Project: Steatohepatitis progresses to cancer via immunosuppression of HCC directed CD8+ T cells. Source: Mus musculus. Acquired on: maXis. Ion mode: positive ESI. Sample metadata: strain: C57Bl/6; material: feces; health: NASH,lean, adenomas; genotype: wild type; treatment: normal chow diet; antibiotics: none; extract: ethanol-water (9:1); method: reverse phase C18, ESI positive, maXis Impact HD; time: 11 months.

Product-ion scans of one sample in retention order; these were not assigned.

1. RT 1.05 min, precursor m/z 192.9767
strong (>30%): 132.958 192.979
medium (5-30%): 130.965 142.950 142.966 143.115 147.983 148.987 149.960 150.970 153.970 164.985 173.952 182.987

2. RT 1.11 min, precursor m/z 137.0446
strong (>30%): 137.043
medium (5-30%): 90.945 98.974 118.916 119.015 119.033 120.069

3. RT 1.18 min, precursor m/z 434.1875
strong (>30%): 434.192
medium (5-30%): 85.105 168.113 169.095 170.101 208.092 234.156 283.979 310.172 355.190 366.211 392.194 408.201 432.245

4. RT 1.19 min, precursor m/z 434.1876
strong (>30%): 434.183
medium (5-30%): 131.002 169.105 206.119 259.002 269.042 292.005 335.164 360.999 372.191 392.176 408.969 418.202 418.400

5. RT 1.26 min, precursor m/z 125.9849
strong (>30%): 84.959
medium (5-30%): 102.963

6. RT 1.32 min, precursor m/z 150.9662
strong (>30%): 122.023 128.025 131.968 131.999 132.959 141.958 150.970
medium (5-30%): 131.947

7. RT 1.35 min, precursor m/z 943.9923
strong (>30%): 943.994
medium (5-30%): 331.071 486.379 708.754 770.879
weak (<5%): 302.899 313.210 506.703 526.935 528.463 594.469 667.741 680.103 856.185

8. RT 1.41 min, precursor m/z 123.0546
strong (>30%): 123.051
medium (5-30%): 80.048 95.080

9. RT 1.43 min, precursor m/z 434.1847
strong (>30%): 434.186
medium (5-30%): 101.072 165.970 172.153 193.044 198.001 201.063 239.180 305.129 335.163 371.875 374.169 386.066 398.036

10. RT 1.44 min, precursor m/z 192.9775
strong (>30%): 135.041 192.977
medium (5-30%): 86.094 114.066 116.961 131.927 148.987 150.968 157.035 164.980 168.907 169.219 175.120 186.077

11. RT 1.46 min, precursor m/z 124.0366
strong (>30%): 124.037
medium (5-30%): 84.960 109.942

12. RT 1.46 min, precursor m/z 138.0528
strong (>30%): 98.974 138.054
medium (5-30%): 98.014 113.983 119.924 119.999 120.043 120.995 126.032 134.992

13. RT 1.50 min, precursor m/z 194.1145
strong (>30%): 194.117
medium (5-30%): 111.083 130.961 134.971 135.044 150.964 153.976 161.072 164.981 169.986 175.117 181.096 186.117 192.129

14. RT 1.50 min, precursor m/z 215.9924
strong (>30%): 116.068 132.957 173.958 173.982 191.969 192.976 209.977
medium (5-30%): 129.976 155.966 170.103 174.968 193.980 198.094 202.140

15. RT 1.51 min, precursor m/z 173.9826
strong (>30%): 132.955 155.974 173.982
medium (5-30%): 103.011 114.086 131.117 131.972 142.962 150.008 150.966 155.065 156.969 163.052 170.962

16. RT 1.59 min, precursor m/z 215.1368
strong (>30%): 116.069 173.984 191.967 198.074 209.978 215.135
medium (5-30%): 100.074 132.957 142.956 155.965 172.974 183.089 187.121 192.975

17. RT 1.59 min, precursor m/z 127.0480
strong (>30%): 127.049
medium (5-30%): 84.960 85.962 97.025 98.974 110.024 113.030 113.964 117.066
weak (<5%): 110.058 118.937

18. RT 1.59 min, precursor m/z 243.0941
strong (>30%): 127.049
medium (5-30%): 117.050 118.058 128.060 173.977 189.133 198.112 209.063 228.906 231.058
weak (<5%): 175.970 177.954 199.115 236.058

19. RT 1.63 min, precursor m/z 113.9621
strong (>30%): 113.963
medium (5-30%): 90.945 100.938

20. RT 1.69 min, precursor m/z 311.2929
strong (>30%): 247.234 263.232 265.250 311.289
medium (5-30%): 97.065 135.114 137.136 149.130 163.142 179.174 213.119 245.224 294.127 309.275

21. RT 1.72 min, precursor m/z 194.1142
strong (>30%): 194.117
medium (5-30%): 111.039 113.943 116.068 130.052 135.038 136.086 148.105 148.987 153.975 159.051 164.022 171.988 191.119

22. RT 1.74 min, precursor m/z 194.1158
strong (>30%): 194.115
medium (5-30%): 84.079 86.095 110.105 135.041 152.063 153.968 154.966 162.022 171.036 171.072 171.990 178.106 192.121

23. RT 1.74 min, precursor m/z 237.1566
strong (>30%): 220.128 237.160
medium (5-30%): 130.049 137.070 142.083 158.991 175.104 177.011 183.117 187.126 190.085 193.118 193.148 224.036

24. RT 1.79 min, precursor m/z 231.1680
strong (>30%): 86.094 231.167
medium (5-30%): 95.049 185.159 207.145 209.101
weak (<5%): 81.030 116.073 116.991 141.053 184.089 188.969 210.093 220.056

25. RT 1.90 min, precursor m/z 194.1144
strong (>30%): 194.115
medium (5-30%): 86.095 97.097 117.070 120.080 126.029 130.999 135.039 144.068 164.979 177.068 178.110 184.132 192.122

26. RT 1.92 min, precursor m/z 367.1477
strong (>30%): 188.068 367.148
medium (5-30%): 114.065 136.071 144.078 191.053 202.082 206.122 217.057 247.303 258.108 276.124 349.137 365.156

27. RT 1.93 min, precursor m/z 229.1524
strong (>30%): 116.069 229.152
medium (5-30%): 86.096 117.073
weak (<5%): 116.042 129.098 130.121 148.108 163.937 182.120 183.139 197.111 213.100 214.018

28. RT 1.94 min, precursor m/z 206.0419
strong (>30%): 178.049 206.042
medium (5-30%): 127.041 149.051 158.995 160.031 162.058 174.113 179.040 181.021 183.024 186.954 188.057 192.011

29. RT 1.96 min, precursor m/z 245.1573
strong (>30%): 114.066 245.158
medium (5-30%): 86.100 98.978 110.069 127.040 129.101 145.064 147.112 173.128 175.116 205.022 237.065 237.144

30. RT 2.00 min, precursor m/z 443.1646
strong (>30%): 359.122 407.135
medium (5-30%): 98.103 116.070 126.057 147.110 165.139 186.120 200.068 235.109 326.140 360.124 389.139 440.716

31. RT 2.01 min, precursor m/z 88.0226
strong (>30%): 77.999

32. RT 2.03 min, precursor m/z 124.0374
strong (>30%): 124.039
medium (5-30%): 99.949 115.940
weak (<5%): 113.960

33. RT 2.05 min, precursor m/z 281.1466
strong (>30%): 281.149
medium (5-30%): 84.079 86.094 97.102 107.082 120.076 166.000 169.126 171.060 175.110 188.065 212.986 222.055 256.936

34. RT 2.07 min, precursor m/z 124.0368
strong (>30%): 124.037
medium (5-30%): 84.962 99.948 105.933 113.964 114.018 117.935

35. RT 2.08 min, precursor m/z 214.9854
strong (>30%): 144.079 173.953 191.968
medium (5-30%): 147.116 150.967 161.047 164.084 169.078 173.986 192.125 192.964 197.080 202.133 212.060

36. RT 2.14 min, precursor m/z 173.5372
strong (>30%): 148.037 161.011
medium (5-30%): 109.966 113.963 131.973 137.960 138.007 147.013 152.007 161.047 162.031 162.049 170.017 172.031

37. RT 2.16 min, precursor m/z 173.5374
strong (>30%): 150.007 161.009 162.027 170.016
medium (5-30%): 104.006 113.962 119.023 132.096 132.955 147.010 148.039 149.005 153.014 155.973

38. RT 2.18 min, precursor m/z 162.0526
strong (>30%): 162.054
medium (5-30%): 83.085 87.098 116.046 120.961 130.058 133.050 144.030 148.035 151.050 153.030
weak (<5%): 121.029

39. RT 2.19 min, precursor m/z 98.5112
strong (>30%): 87.004 96.008

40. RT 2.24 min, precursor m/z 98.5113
strong (>30%): 77.995 87.002 96.008

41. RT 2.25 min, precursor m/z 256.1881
strong (>30%): 256.187
medium (5-30%): 104.052 107.051 110.070 120.078 123.043 124.038 130.096 153.125 161.006 182.086 213.007 218.051 254.098

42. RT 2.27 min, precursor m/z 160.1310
strong (>30%): 86.096 160.131
medium (5-30%): 114.973 115.973 126.978 145.013 147.105
weak (<5%): 87.100 98.974 121.008 140.991 144.022 151.003 152.999

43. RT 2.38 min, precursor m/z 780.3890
strong (>30%): 437.214 780.386
medium (5-30%): 225.096 227.106 243.106 251.086 269.109 307.033 340.163 344.182 438.216 511.277 727.819 751.024

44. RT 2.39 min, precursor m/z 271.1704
strong (>30%): 165.091 191.068
medium (5-30%): 107.047 112.109 121.062 135.041 150.065 155.114 159.113 189.129 192.073 229.199 242.153 271.171

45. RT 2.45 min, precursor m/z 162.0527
strong (>30%): 162.054
medium (5-30%): 116.048 144.040 146.057 149.011
weak (<5%): 127.980 132.027 134.943 136.090 137.960 159.020 160.061

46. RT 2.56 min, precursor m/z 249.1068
strong (>30%): 249.103
medium (5-30%): 113.072 120.076 168.916 184.124 186.123 190.162 195.955 207.012 225.089 225.136 226.094 238.981 239.132

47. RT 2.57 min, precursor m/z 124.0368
strong (>30%): 124.037
medium (5-30%): 80.051 113.962
weak (<5%): 107.025

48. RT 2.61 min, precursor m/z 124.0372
strong (>30%): 124.037
medium (5-30%): 80.053 113.965 117.932

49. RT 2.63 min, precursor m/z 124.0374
strong (>30%): 124.037
medium (5-30%): 99.947 113.962 115.963 116.963 121.023 121.060
weak (<5%): 79.053 94.049

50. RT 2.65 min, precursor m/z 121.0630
strong (>30%): 121.063
medium (5-30%): 93.071 105.070 107.024 109.032 112.019

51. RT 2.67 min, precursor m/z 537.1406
strong (>30%): 187.004 223.026 241.036 371.080 389.086
medium (5-30%): 120.080 205.010 219.067 221.065 224.028 239.059 251.125 390.089 535.285

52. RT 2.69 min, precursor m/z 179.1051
strong (>30%): 179.106
medium (5-30%): 74.953 84.079 91.054 119.047 119.087 120.081 133.101 134.103 135.053 146.062 158.009 161.092 167.054

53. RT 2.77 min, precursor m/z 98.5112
strong (>30%): 87.004 96.010
medium (5-30%): 90.946

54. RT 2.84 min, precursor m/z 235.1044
strong (>30%): 217.098 235.104
medium (5-30%): 114.941 132.083 144.082 147.091 160.007 175.092 177.050 188.129 189.081 189.104 191.078 201.109

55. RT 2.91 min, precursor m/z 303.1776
strong (>30%): 203.144 221.151 267.161 283.201
medium (5-30%): 86.088 119.082 131.085 135.077 159.113 173.050 174.116 267.122 275.201 301.033

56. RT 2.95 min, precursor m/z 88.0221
strong (>30%): 77.999 86.008

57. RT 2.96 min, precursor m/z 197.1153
strong (>30%): 137.095 155.973 173.984 197.114
medium (5-30%): 111.987 131.954 132.957 135.115 156.076 157.976 161.092 167.064 173.069 189.160

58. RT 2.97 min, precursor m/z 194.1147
strong (>30%): 194.118
medium (5-30%): 107.047 120.079 125.955 136.040 146.967 149.009 150.974 152.103 164.980 166.090 174.959 187.109 192.127

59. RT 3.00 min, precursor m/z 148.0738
strong (>30%): 148.074
medium (5-30%): 106.065 108.998 120.080 124.015 124.984 128.057 130.076 132.042 133.012 135.046 136.045
weak (<5%): 100.989 115.006

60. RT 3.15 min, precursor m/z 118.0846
strong (>30%): 118.084
medium (5-30%): 115.047
weak (<5%): 110.976
